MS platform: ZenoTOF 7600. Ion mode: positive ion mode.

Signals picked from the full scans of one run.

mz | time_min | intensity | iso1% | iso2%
1064.849 | 4.21 | 7.3e4 | - | -
1172.075 | 4.21 | 7.1e4 | - | -
1005.128 | 4.21 | 7.1e4 | - | -
1506.592 | 4.21 | 7.0e4 | - | -
1146.606 | 4.21 | 6.8e4 | - | -
1269.748 | 4.21 | 6.6e4 | - | -
1523.298 | 4.21 | 6.6e4 | - | -
1242.071 | 4.21 | 6.4e4 | - | -
994.324 | 4.21 | 6.4e4 | - | -
1863.231 | 4.21 | 6.4e4 | - | -
1171.999 | 4.21 | 6.3e4 | - | -
1269.413 | 4.21 | 6.2e4 | - | -
1171.921 | 4.21 | 5.8e4 | - | -
1088.426 | 4.21 | 5.4e4 | - | -
1863.606 | 4.21 | 5.4e4 | - | -
1863.104 | 4.21 | 5.4e4 | 28 | -
1673.879 | 4.21 | 5.3e4 | 357 | -
994.125 | 4.21 | 5.3e4 | - | -
1076.424 | 4.21 | 5.2e4 | - | -
1172.152 | 4.21 | 5.2e4 | - | -
1523.196 | 4.21 | 5.2e4 | - | -
1269.832 | 4.21 | 4.9e4 | - | -
1369.719 | 4.21 | 4.9e4 | - | -
1523.396 | 4.21 | 4.6e4 | - | -
1384.996 | 4.21 | 4.5e4 | - | -
1883.489 | 4.21 | 4.3e4 | - | -
1172.229 | 4.21 | 4.2e4 | - | -
1159.071 | 4.21 | 4.2e4 | - | -
1523.095 | 4.21 | 4.2e4 | - | -
1171.844 | 4.21 | 4.1e4 | - | -
1283.252 | 4.21 | 4.1e4 | - | -
1655.763 | 4.21 | 4.0e4 | - | -
1269.332 | 4.21 | 4.0e4 | 146 | -
1539.502 | 4.21 | 3.9e4 | - | -
1490.284 | 4.21 | 3.9e4 | - | -
1354.896 | 4.21 | 3.8e4 | - | -
994.058 | 4.21 | 3.8e4 | - | -
1883.363 | 4.21 | 3.7e4 | 122 | -
1282.835 | 4.21 | 3.7e4 | - | -
1171.767 | 4.21 | 3.7e4 | - | -
1255.576 | 4.21 | 3.7e4 | - | -
1862.982 | 4.21 | 3.6e4 | 215 | -
1692.774 | 4.21 | 3.5e4 | - | -
1088.284 | 4.21 | 3.5e4 | - | -
1088.355 | 4.21 | 3.4e4 | - | -
1523.697 | 4.21 | 3.4e4 | - | -
1283.168 | 4.21 | 3.4e4 | - | -
1005.062 | 4.21 | 3.4e4 | - | -
1399.639 | 4.21 | 3.3e4 | - | -
1539.305 | 4.21 | 3.3e4 | - | -
1088.213 | 4.21 | 3.2e4 | - | -
1539.403 | 4.21 | 3.2e4 | - | -
1184.696 | 4.21 | 3.2e4 | - | -
1710.334 | 4.21 | 3.1e4 | - | -
1172.307 | 4.21 | 3.1e4 | - | -
1862.854 | 4.21 | 3.1e4 | 221 | -
1883.239 | 4.21 | 3.1e4 | 171 | -
1004.930 | 4.21 | 3.1e4 | - | -
1385.179 | 4.21 | 2.9e4 | - | -
1100.223 | 4.21 | 2.9e4 | - | -
1004.996 | 4.21 | 2.9e4 | - | -
1385.088 | 4.21 | 2.8e4 | - | -
1673.767 | 4.21 | 2.8e4 | - | -
1506.490 | 4.21 | 2.7e4 | - | -
1883.990 | 4.21 | 2.7e4 | - | -
1710.560 | 4.21 | 2.7e4 | - | -
1184.312 | 4.21 | 2.7e4 | - | -
1384.635 | 4.21 | 2.7e4 | - | -
1283.337 | 4.21 | 2.6e4 | - | -
1539.902 | 4.21 | 2.6e4 | - | -
1064.777 | 4.21 | 2.6e4 | - | -
1184.233 | 4.21 | 2.6e4 | - | -
1100.076 | 4.21 | 2.5e4 | - | -
1099.930 | 4.21 | 2.4e4 | - | -
1369.627 | 4.21 | 2.4e4 | - | -
1490.186 | 4.21 | 2.4e4 | - | -
1171.691 | 4.21 | 2.3e4 | - | -
1710.669 | 4.21 | 2.3e4 | - | -
1883.114 | 4.21 | 2.3e4 | 188 | -
1088.141 | 4.21 | 1.9e4 | - | -
993.992 | 4.21 | 1.8e4 | - | -
1099.787 | 4.21 | 1.8e4 | - | -
1539.201 | 4.21 | 1.7e4 | 180 | -
1385.363 | 4.21 | 1.5e4 | - | -
1710.113 | 4.21 | 1.4e4 | 170 | -
1088.073 | 4.21 | 1.4e4 | 145 | -
1655.651 | 4.21 | 1.4e4 | - | -
1269.164 | 4.21 | 1.3e4 | 76 | -
1283.503 | 4.21 | 1.3e4 | - | -
1004.794 | 4.21 | 1.2e4 | - | -
1282.752 | 4.21 | 1.1e4 | 307 | -
1360.254 | 4.21 | 1.1e4 | - | -
1691.884 | 4.21 | 9.7e3 | 329 | -
1506.390 | 4.21 | 9.5e3 | - | -
1673.657 | 4.21 | 8.4e3 | - | -
1243.573 | 4.21 | 8.3e3 | 198 | -
1662.198 | 4.21 | 8.1e3 | - | -
1496.480 | 4.21 | 7.9e3 | - | -
1882.987 | 4.21 | 7.4e3 | - | -
1658.094 | 4.21 | 7.2e3 | - | -
